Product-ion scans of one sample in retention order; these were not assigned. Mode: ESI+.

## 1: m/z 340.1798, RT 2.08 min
110.0716 100
130.0506 12
147.0781 16
155.0932 35
221.1062 11
244.1269 12
249.0977 39
260.1149 11
266.1252 30
287.1245 11
288.1096 16
305.1347 30
306.1231 11
323.1463 27

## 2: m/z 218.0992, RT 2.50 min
107.0198 11
110.9754 100
114.9658 9
124.9916 15
128.9858 45
143.0008 18
143.0386 10
144.0825 13
146.9981 9
153.0235 33
161.0132 16
171.0327 36
189.0459 38
207.0549 30

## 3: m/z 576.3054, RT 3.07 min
110.0724 40
120.0815 13
155.0931 20
217.1211 82
235.1199 38
259.1376 23
266.1278 43
279.1347 15
314.1739 100
315.1730 17
363.1798 35
376.1898 25
573.3181 26
574.3204 18

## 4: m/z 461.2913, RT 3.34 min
98.0621 9
110.0724 10
160.0805 23
169.1359 21
173.1309 11
197.1301 11
201.1254 11
205.1027 11
215.0867 23
223.1566 15
263.1418 100
264.1441 22
360.1948 51
361.1968 22

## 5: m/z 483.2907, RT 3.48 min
86.0986 19
120.0815 15
130.0535 13
155.0831 12
183.1514 29
211.1455 38
213.1254 20
215.1412 100
229.1575 15
284.1235 11
294.1861 12
308.1984 22
409.2497 18
481.2679 23

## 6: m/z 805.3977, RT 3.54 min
203.1223 5
226.1210 10
231.1179 11
251.1223 5
279.1174 5
323.1744 11
331.1636 18
428.2169 100
429.2199 23
430.2303 11
527.2859 71
528.2889 18
575.2865 12
805.3957 14

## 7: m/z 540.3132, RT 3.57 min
86.0974 10
141.1043 11
155.1184 19
183.1147 14
183.1509 17
195.1143 10
200.1411 62
201.1425 9
211.1458 14
215.1406 100
216.1429 13
308.1991 13
409.2451 13
537.3064 10

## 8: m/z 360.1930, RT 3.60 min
84.0443 28
86.0992 25
110.0715 26
120.0817 100
121.0861 29
129.1033 56
130.0519 28
147.0760 32
155.1180 28
166.0613 24
203.1223 64
217.1363 32
244.1296 33
263.1411 30

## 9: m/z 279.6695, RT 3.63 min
86.1007 10
100.0771 12
103.0550 27
110.0718 11
120.0820 100
121.0877 13
129.1021 9
149.0226 11
155.1169 13
169.1344 9
171.1495 41
182.1193 23
199.1453 21
201.1222 13

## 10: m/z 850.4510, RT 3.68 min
183.1500 15
201.1405 68
229.1363 43
230.1157 49
257.1308 97
258.1346 15
349.2268 25
360.1946 39
377.2189 24
411.2047 30
593.3460 33
621.3431 64
622.3414 24
850.4505 100

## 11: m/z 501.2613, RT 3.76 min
130.0665 9
136.0765 5
155.0830 8
156.0815 4
183.0932 18
183.1511 7
184.0770 53
185.0812 5
188.0714 9
213.0867 5
229.0986 100
230.1102 17
257.0941 6
337.2241 6

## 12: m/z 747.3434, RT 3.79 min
129.1039 9
147.1138 10
217.1351 6
226.1572 16
229.1550 6
232.0657 10
244.1288 6
244.1670 100
245.1289 6
245.1711 15
357.1129 34
358.1156 7
360.1932 7
747.3425 95

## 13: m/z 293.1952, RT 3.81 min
157.0540 16
171.0706 11
175.0667 9
189.0815 13
193.1244 18
194.0865 42
195.0902 7
212.0973 93
213.1000 14
230.1084 100
231.1116 10
239.1072 11
248.1189 45
257.1190 11

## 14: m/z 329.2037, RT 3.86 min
91.0562 18
95.0141 33
110.0723 18
116.0739 12
120.0817 63
129.1048 11
144.0808 12
146.0362 21
169.1338 18
171.1510 100
172.1532 13
197.1267 11
199.1456 32
263.1434 18

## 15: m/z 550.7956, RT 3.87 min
136.0762 41
155.0827 34
183.1501 36
213.0881 21
217.1346 22
230.1148 100
231.1170 10
235.1452 18
240.1713 12
245.1301 13
252.1350 19
263.1397 12
337.2238 43
365.2195 19

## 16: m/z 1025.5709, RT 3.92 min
245.1170 9
342.1816 23
355.1617 12
455.2648 22
583.3270 50
584.3273 13
653.4058 15
682.3976 16
781.4626 51
782.4617 26
827.4331 100
828.4330 61
829.4348 14
1025.5684 76

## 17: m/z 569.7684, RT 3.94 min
136.0766 35
169.1345 63
197.1295 54
217.1338 38
227.1761 37
229.1551 39
255.1708 31
263.1406 32
360.1915 43
376.2259 31
441.2137 41
441.7191 32
473.2778 100
525.2610 49

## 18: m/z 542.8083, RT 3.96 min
119.0850 15
120.0814 18
169.1333 46
197.1299 56
229.1563 14
230.1151 32
263.1401 100
264.1425 17
296.1979 33
298.1786 20
331.1603 20
360.1930 95
361.1968 19
397.2457 22

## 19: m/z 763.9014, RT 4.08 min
136.0739 9
147.0764 21
183.1495 9
211.1437 12
217.1318 10
244.1301 100
245.1312 18
263.1399 10
326.2079 11
337.2236 16
360.1932 16
361.1962 9
365.2169 9
656.3248 14

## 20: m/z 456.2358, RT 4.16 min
91.0556 14
110.0725 28
129.1027 30
136.0764 100
137.0801 16
139.1253 14
167.1212 18
184.0765 16
229.0983 33
229.1557 22
230.1002 14
235.1487 28
292.1259 21
405.2135 14

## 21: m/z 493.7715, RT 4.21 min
110.0710 34
116.0704 100
120.0803 32
136.0739 56
155.0840 38
157.1299 24
171.0926 24
183.1477 42
217.1339 47
227.1178 30
245.1256 30
252.1348 32
278.1490 29
337.2232 37

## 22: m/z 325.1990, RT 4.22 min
84.0842 9
110.0711 26
115.0576 10
116.0686 9
137.1090 14
157.1134 9
158.0903 9
159.0941 13
165.1049 21
195.0790 9
249.1889 9
268.1909 9
279.1224 11
325.1975 100

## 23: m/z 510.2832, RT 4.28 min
101.0707 28
120.0816 90
141.1029 34
169.0967 65
191.1179 72
219.1131 42
229.1537 20
276.1389 29
279.1336 100
280.1359 23
282.1816 31
283.1285 20
347.1711 47
351.2037 25

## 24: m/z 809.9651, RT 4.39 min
195.1138 8
197.1277 7
200.1393 12
229.1537 8
263.1389 41
264.1413 10
308.1986 7
325.1909 9
360.1907 100
361.1956 26
459.2615 10
509.3082 5
621.3416 6
638.3457 6

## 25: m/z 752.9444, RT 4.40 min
126.0544 10
183.1500 15
197.1277 9
229.1547 19
230.1139 8
231.0949 8
245.1273 14
263.1395 53
326.2077 16
360.1917 100
361.1941 24
440.2509 10
640.3478 8
751.2982 8

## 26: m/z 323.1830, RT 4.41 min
84.0833 28
95.0874 17
98.0683 15
109.0714 17
129.1013 18
130.0836 19
132.0788 19
134.1136 15
207.0603 15
245.1014 22
252.0272 17
278.0202 33
290.0241 16
323.1830 100

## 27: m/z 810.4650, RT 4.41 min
169.1343 10
195.1124 10
200.1381 7
217.1326 6
229.1523 8
231.0967 6
244.1286 14
263.1389 44
264.1431 9
326.2084 10
360.1903 100
361.1941 26
610.3519 7
638.3513 8

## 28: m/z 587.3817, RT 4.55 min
263.1393 4
277.1451 6
293.1427 5
295.1573 15
297.2009 4
311.1523 13
313.1675 100
314.1703 14
329.1630 11
331.1787 90
332.1823 16
333.1873 5
360.1916 4
587.3817 7

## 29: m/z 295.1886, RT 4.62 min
91.0565 4
97.0100 4
101.9825 3
110.0700 5
120.0812 5
123.0832 4
133.0635 4
134.0973 3
153.0264 3
155.0362 4
165.1388 4
227.0869 4
293.1428 7
295.1867 100

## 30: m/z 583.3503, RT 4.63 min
116.0683 4
211.1425 4
259.1186 6
263.1396 14
293.1417 10
295.1847 10
311.1521 80
312.1550 18
313.1645 4
329.1630 100
330.1680 14
331.1727 7
360.1926 17
583.3481 6

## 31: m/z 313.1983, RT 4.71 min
109.1021 21
119.0844 20
120.0817 26
156.0760 19
159.1122 23
161.1326 28
167.0600 35
169.1040 27
185.0706 94
188.0452 29
237.1166 19
248.1151 19
273.1320 37
313.1982 100

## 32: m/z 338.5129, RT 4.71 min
110.0713 100
111.0783 20
116.0940 18
129.0694 18
159.0402 21
197.1106 29
214.0599 30
248.1481 23
249.1856 24
260.0656 36
276.1469 18
281.1398 21
309.1354 40
327.1507 32

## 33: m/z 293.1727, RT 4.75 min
110.0696 13
114.0873 6
120.0814 9
120.0988 7
150.9827 8
168.0432 8
169.0910 6
174.0326 6
183.1122 7
186.0819 7
193.1249 6
247.0907 9
274.1445 8
293.1717 100

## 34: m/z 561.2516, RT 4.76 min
136.0790 5
237.1808 5
293.1720 100
294.1735 12
309.1364 5
310.1561 5
395.1936 7
430.1866 7
441.2149 10
498.7294 5
525.2589 8
525.7593 7
547.2602 5
561.2473 14

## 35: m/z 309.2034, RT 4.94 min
132.0674 20
149.1082 41
151.0120 12
160.0616 20
163.1238 15
164.1304 100
165.1371 13
186.1308 13
197.1120 25
235.1251 22
264.1168 11
266.1630 23
294.1605 35
309.2028 78

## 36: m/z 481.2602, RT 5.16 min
86.0956 10
101.0752 13
129.1063 12
142.0948 9
159.9740 9
172.0956 12
176.0945 10
187.0701 14
231.1236 10
266.1226 11
324.9131 9
344.0959 9
392.2173 9
481.2608 100

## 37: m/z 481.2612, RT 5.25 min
111.0735 7
123.1186 7
130.0655 9
182.0919 8
225.1086 8
233.1930 11
297.1518 8
309.0211 8
313.6685 8
363.0865 9
393.4563 10
419.0793 8
451.7080 8
481.2604 100

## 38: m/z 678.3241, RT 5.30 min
116.0702 10
183.1505 61
211.1441 59
212.1470 10
229.1520 10
240.0408 13
258.0506 29
325.1293 100
326.1337 25
326.2065 23
327.1346 9
353.1248 55
354.1267 12
450.1740 14

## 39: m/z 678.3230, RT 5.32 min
116.0703 10
183.1500 49
184.1517 10
211.1437 67
212.1449 10
240.0410 14
258.0504 32
259.0484 8
325.1283 100
326.1307 19
326.2052 27
353.1241 64
354.1278 8
450.1771 10

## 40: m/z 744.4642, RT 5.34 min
120.0441 34
171.1489 10
185.1660 16
199.1443 13
203.0814 100
204.0865 12
213.1600 37
231.1723 10
302.1499 39
303.1529 11
312.2282 23
415.2331 39
416.2326 17
514.3010 24

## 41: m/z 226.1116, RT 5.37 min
91.0545 100
97.9672 19
103.0534 28
107.0232 36
124.9919 85
139.0059 16
143.0012 45
154.0311 38
159.0097 23
161.0130 36
161.0480 23
177.0220 46
204.0294 27
208.0608 34

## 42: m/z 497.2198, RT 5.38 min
154.0282 8
190.0510 10
204.0294 10
235.1005 7
245.0840 64
246.0885 12
263.0956 100
264.1006 18
281.1063 73
282.1098 8
291.0895 48
292.0930 13
293.0919 6
309.1010 12

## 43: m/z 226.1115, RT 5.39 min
91.0546 100
105.0714 28
122.0305 26
124.9911 74
143.0007 71
143.0389 20
154.0312 23
161.0119 26
172.0402 28
177.0219 21
186.0189 24
189.0206 23
190.0494 18
204.0312 22

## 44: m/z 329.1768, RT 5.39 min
91.0543 23
141.0575 45
150.0614 78
159.0114 28
180.0785 46
186.0196 25
189.0858 23
204.0305 34
217.1055 27
226.1100 89
245.0844 32
263.0947 100
264.0959 27
281.1060 43

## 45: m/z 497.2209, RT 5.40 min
143.0371 9
245.0839 63
253.1097 8
263.0949 100
264.0981 21
281.1058 69
282.1078 11
283.0935 7
291.0888 55
292.0925 12
303.0700 8
309.1007 20
310.1029 10
495.2417 15

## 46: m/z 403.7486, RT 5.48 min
79.0561 21
95.0853 27
111.0754 21
127.0887 100
130.0686 28
155.0816 90
159.0940 59
184.1101 26
221.1001 30
265.1312 25
293.1560 25
297.1455 53
339.1533 33
341.1580 22

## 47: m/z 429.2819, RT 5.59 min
97.0669 9
110.0784 8
133.0612 12
147.1337 7
157.9465 9
169.9866 8
173.0716 7
229.1226 9
237.0645 7
317.1059 7
330.0680 8
387.2328 21
388.2426 7
429.2814 100

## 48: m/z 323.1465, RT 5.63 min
80.9532 7
130.0654 7
142.0853 8
189.0191 10
235.1097 9
239.1163 8
249.1823 7
251.1283 14
278.0242 10
281.0882 7
288.3227 9
301.1630 8
308.0303 12
323.1462 100

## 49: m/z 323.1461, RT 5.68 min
110.0722 9
147.0807 13
179.0401 9
195.0822 10
209.0658 9
251.1245 36
251.1707 13
260.0084 11
278.0198 12
289.1099 13
292.1530 9
308.0297 12
321.2404 11
323.1464 100

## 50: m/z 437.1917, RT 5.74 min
110.0743 23
129.0992 23
172.0994 20
173.1292 19
181.0913 20
182.0717 21
219.1642 20
251.0120 20
310.1552 24
322.9706 20
340.0704 23
380.6956 20
414.1253 20
437.1939 100

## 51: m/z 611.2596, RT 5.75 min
98.9844 28
108.0441 15
147.0614 17
285.2404 100
286.2415 17
322.9992 14
335.2198 17
342.0160 14
356.1430 16
364.2879 16
370.1007 15
373.1702 17
428.1617 15
443.1222 16

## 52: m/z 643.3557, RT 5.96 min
126.0556 27
151.0891 19
168.0653 100
184.0387 33
193.0980 33
206.0205 25
248.0310 20
249.0644 29
266.0414 22
284.0517 37
291.0724 42
327.0962 43
437.1914 72
438.1962 32

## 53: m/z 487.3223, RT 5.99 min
101.0711 9
104.9139 9
165.1286 8
181.0884 9
188.1046 9
217.1951 8
240.0977 12
282.1054 13
308.1075 8
315.1713 9
317.2054 8
391.7345 8
411.2053 8
487.3255 100

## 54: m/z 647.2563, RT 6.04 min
168.0617 17
176.9935 28
195.0033 25
256.9580 17
269.0384 32
299.2592 65
301.2603 18
330.9933 37
349.0072 90
437.1900 19
442.0638 14
493.2529 16
630.2439 15
647.2550 100

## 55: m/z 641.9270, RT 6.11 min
120.0443 69
185.1654 31
203.0822 100
204.0858 19
213.1600 78
246.1801 28
302.1501 28
312.2273 28
345.2482 21
395.2643 12
411.2986 16
415.2343 27
514.3091 13
557.4008 12

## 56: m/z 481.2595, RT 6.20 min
112.0538 7
171.0975 7
172.0967 15
175.0409 8
186.1152 9
195.0015 9
213.0393 7
219.0254 8
227.1079 7
405.2029 7
416.2635 8
423.1901 8
479.2227 7
481.2617 100

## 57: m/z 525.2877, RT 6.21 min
87.0444 10
142.0260 9
172.0978 12
173.1342 8
205.1395 9
268.1108 12
278.9028 11
280.9515 8
307.2281 9
331.1919 8
337.1084 9
457.8413 11
460.2348 9
525.2871 100

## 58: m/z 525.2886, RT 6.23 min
103.0452 11
172.0950 11
174.1086 8
181.0511 9
188.9227 11
190.9837 8
224.1312 8
304.9183 9
309.2026 11
331.1776 11
392.7151 8
423.1173 9
466.1301 8
525.2887 100

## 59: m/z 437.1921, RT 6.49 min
87.0456 23
107.0836 10
129.0743 10
135.0840 28
137.0553 12
147.0830 13
172.0923 10
172.9513 9
205.0428 10
256.9133 11
259.0077 10
271.1137 10
283.9885 11
437.1952 100

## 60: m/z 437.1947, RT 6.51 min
118.8625 26
133.0980 26
150.9973 28
172.0968 45
185.8949 26
198.0782 26
226.9164 31
239.7562 26
253.0953 32
309.1573 25
336.1229 28
393.2274 42
402.2142 26
437.1966 100

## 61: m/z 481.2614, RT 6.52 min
129.0947 7
140.0667 7
158.0803 11
164.9347 8
172.0959 11
182.0341 6
188.0230 6
194.0867 7
254.0983 13
272.0310 8
330.1836 7
356.1542 7
434.2252 7
481.2605 100

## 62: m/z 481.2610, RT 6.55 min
120.0814 8
129.1000 5
133.0682 6
172.0944 13
197.1282 5
211.1487 6
284.1460 5
292.6866 5
312.2547 6
313.2038 5
317.2023 8
327.9732 5
434.1962 6
481.2614 100

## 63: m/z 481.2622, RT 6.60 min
110.0972 9
115.0852 9
140.0667 8
172.0963 20
177.1037 8
186.0060 8
192.9419 9
251.1251 10
252.9556 10
308.0677 8
365.1649 8
375.9900 8
479.2768 10
481.2630 100

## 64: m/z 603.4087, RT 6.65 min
80.9479 5
116.0704 4
159.0803 4
204.0848 4
227.0602 4
231.0705 5
244.1251 4
257.0887 5
402.1944 5
482.2625 4
561.3544 4
576.7611 4
583.2142 4
603.4072 100

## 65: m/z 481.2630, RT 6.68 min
128.0320 18
154.0340 9
160.0622 15
163.1552 8
172.0950 22
177.1000 11
199.1120 13
254.1000 18
265.1853 11
277.1730 9
286.1501 8
479.2467 9
479.2772 10
481.2608 100

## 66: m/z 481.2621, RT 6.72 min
124.9421 11
128.0333 8
130.0882 8
152.1060 8
158.0831 11
166.9578 9
172.0980 20
194.9991 9
219.0943 10
292.1499 8
309.2171 10
327.1821 9
378.9836 9
481.2627 100

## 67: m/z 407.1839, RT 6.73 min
149.0643 9
149.1000 13
158.9652 7
191.1090 11
217.1048 12
254.1402 8
258.1642 8
278.1320 15
296.1498 49
297.1566 12
313.0002 8
341.2363 9
379.0417 8
407.1837 100

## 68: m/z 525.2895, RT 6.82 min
172.0014 7
172.0969 8
189.8212 8
194.0828 8
212.0878 8
277.1602 16
301.1852 8
305.2037 14
353.1266 8
360.1205 9
443.1481 8
499.1763 8
523.2715 12
525.2892 100

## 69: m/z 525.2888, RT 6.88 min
95.0798 6
124.0743 6
140.0694 7
171.0746 6
194.0401 6
198.9693 7
229.0027 6
254.0989 6
257.1880 7
265.0834 6
289.2017 6
340.2287 6
354.1134 7
525.2898 100

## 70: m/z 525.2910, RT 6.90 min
86.0608 11
156.0986 7
172.0983 11
225.1029 8
229.0087 7
244.0789 8
313.2220 7
314.0422 9
358.2362 7
371.1997 7
396.6967 7
446.0526 7
523.3238 10
525.2887 100

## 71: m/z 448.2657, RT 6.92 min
108.0650 11
130.9923 11
159.0355 12
236.1248 19
238.8987 11
264.0940 12
276.1191 17
292.0278 13
319.1637 13
336.1448 23
386.1182 11
388.2450 31
403.1245 14
448.2654 100

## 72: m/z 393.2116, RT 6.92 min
111.1134 9
115.0769 12
119.9444 9
149.0241 15
154.9460 10
169.0294 12
198.0478 10
267.0775 12
291.0096 11
306.0377 13
320.8242 11
329.1881 12
391.2653 9
393.2091 100

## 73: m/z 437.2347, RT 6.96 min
90.9771 8
164.9249 7
166.0679 8
172.1011 7
179.1469 7
185.0842 7
216.1104 7
225.0881 9
297.0667 7
326.9919 7
355.2119 7
355.2570 7
416.1554 8
437.2352 100

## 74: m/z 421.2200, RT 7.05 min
179.1095 6
198.9831 5
210.8909 6
210.9807 6
220.1026 6
267.1165 6
287.1566 6
295.0826 6
313.1937 9
320.1942 5
341.2731 9
349.1979 7
364.1482 6
421.2182 100

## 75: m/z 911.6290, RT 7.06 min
120.0990 5
147.0110 5
161.0648 4
215.1382 5
315.1879 6
377.0320 6
463.4782 4
477.8947 4
525.1395 5
595.6125 6
604.1031 4
641.3368 4
683.1812 6
911.6279 100

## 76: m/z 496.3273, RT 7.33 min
109.1012 5
132.0680 5
148.0925 6
159.0176 6
172.0947 8
194.0792 5
217.0840 5
254.1616 5
255.0973 5
276.1644 6
339.3120 5
424.9184 5
447.2986 5
496.3274 100

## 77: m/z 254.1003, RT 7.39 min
87.0466 15
128.0638 14
129.0709 10
131.0843 26
143.0845 16
172.0988 13
173.1317 20
174.0991 10
183.1060 14
184.0334 22
185.0369 10
185.1329 24
213.0369 100
214.0405 29

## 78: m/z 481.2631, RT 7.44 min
87.0390 5
88.0508 6
105.0323 6
152.0545 5
158.0791 5
293.9874 6
343.2228 11
345.2289 7
367.1345 7
417.2098 5
421.2410 6
435.1249 6
479.3862 7
481.2619 100

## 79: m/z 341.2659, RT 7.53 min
80.9999 6
109.1027 5
130.0679 6
148.9843 5
172.1031 5
181.1211 5
188.9540 6
195.1825 5
221.9972 5
225.1566 6
245.1802 5
273.1375 5
299.2014 7
341.2672 100

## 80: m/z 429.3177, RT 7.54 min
63.9130 9
141.1041 12
144.0687 9
145.9957 9
156.9990 13
158.9603 10
183.1572 9
209.1310 10
311.2922 45
312.2957 17
334.2240 10
346.0983 10
371.1779 16
429.3177 100

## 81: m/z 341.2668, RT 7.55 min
99.0790 11
123.1219 10
152.1651 10
163.0818 10
172.1032 10
188.1598 9
195.1299 11
229.1924 9
274.1899 9
289.1599 9
293.1296 10
309.2699 10
339.1957 10
341.2669 100

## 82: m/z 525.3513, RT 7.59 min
117.0988 3
172.0972 5
297.2020 3
297.2425 3
301.1396 3
331.2183 3
358.1423 3
365.1963 4
369.1308 3
373.3131 4
447.2872 3
505.3238 4
523.3188 3
525.3512 100

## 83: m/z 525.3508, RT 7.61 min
123.1196 6
143.9136 4
172.0991 6
245.0675 5
247.0193 4
297.2389 4
301.1346 5
310.1863 4
331.2124 7
405.2065 5
429.2861 5
448.2950 4
503.8414 4
525.3498 100

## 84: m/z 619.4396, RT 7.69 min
131.0903 6
208.9645 6
290.9252 6
329.9572 6
349.9681 6
413.9782 10
415.9723 10
455.9819 8
476.0008 11
477.9897 20
540.0093 29
558.0196 10
558.1072 7
619.4403 100

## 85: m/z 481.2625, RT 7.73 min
87.0439 6
89.0630 7
158.0845 6
172.0972 15
174.9812 5
235.0067 5
254.0959 10
271.0721 5
283.1772 6
327.2439 5
336.1241 5
343.2242 5
425.2149 5
481.2636 100

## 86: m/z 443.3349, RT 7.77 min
106.0761 2
139.0715 2
139.1536 2
153.1058 2
191.1097 2
200.0168 2
223.1630 2
254.0960 2
267.1299 2
301.1718 2
307.1450 2
358.0900 2
359.2910 2
443.3345 100

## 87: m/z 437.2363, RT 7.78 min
84.0535 9
92.9253 9
137.0698 12
139.1278 9
149.0209 9
179.0354 9
209.1214 10
212.0939 12
236.9613 9
257.1342 8
363.1331 8
371.1620 12
435.2628 8
437.2354 100

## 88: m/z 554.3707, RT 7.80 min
175.1309 4
197.1231 4
216.1389 5
216.1660 4
234.1462 6
262.1390 11
280.1578 4
308.1474 7
371.2345 5
372.2454 4
385.1660 5
389.2513 4
447.2959 5
554.3713 100

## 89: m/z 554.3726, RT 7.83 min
117.0874 3
153.0615 2
158.0831 2
175.1337 2
216.1415 3
254.1035 2
301.1361 2
308.1512 3
365.1433 2
389.2510 3
447.2922 3
505.3332 5
552.7759 2
554.3709 100

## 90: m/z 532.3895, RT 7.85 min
87.0457 42
99.0835 47
108.0878 100
115.0781 53
117.0901 89
157.1261 97
165.0893 50
173.0990 41
175.1343 48
254.1030 50
291.2225 41
315.7711 44
365.2018 41
532.3874 86

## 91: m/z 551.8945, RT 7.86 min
114.0686 39
183.0633 37
194.0735 39
239.1264 43
241.1163 37
254.0934 40
262.1441 39
273.1722 46
299.2607 48
309.1570 42
331.2041 77
389.2477 100
447.2892 52
545.3712 42

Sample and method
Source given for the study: environmental samples
Mass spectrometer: maXis
Study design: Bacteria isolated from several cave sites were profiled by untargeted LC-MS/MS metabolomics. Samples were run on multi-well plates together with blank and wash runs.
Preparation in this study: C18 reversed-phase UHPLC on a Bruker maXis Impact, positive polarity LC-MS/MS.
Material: bacterial isolate
Setting: cave
Study: Cave Bacteria Metabolic Profiling
Accession: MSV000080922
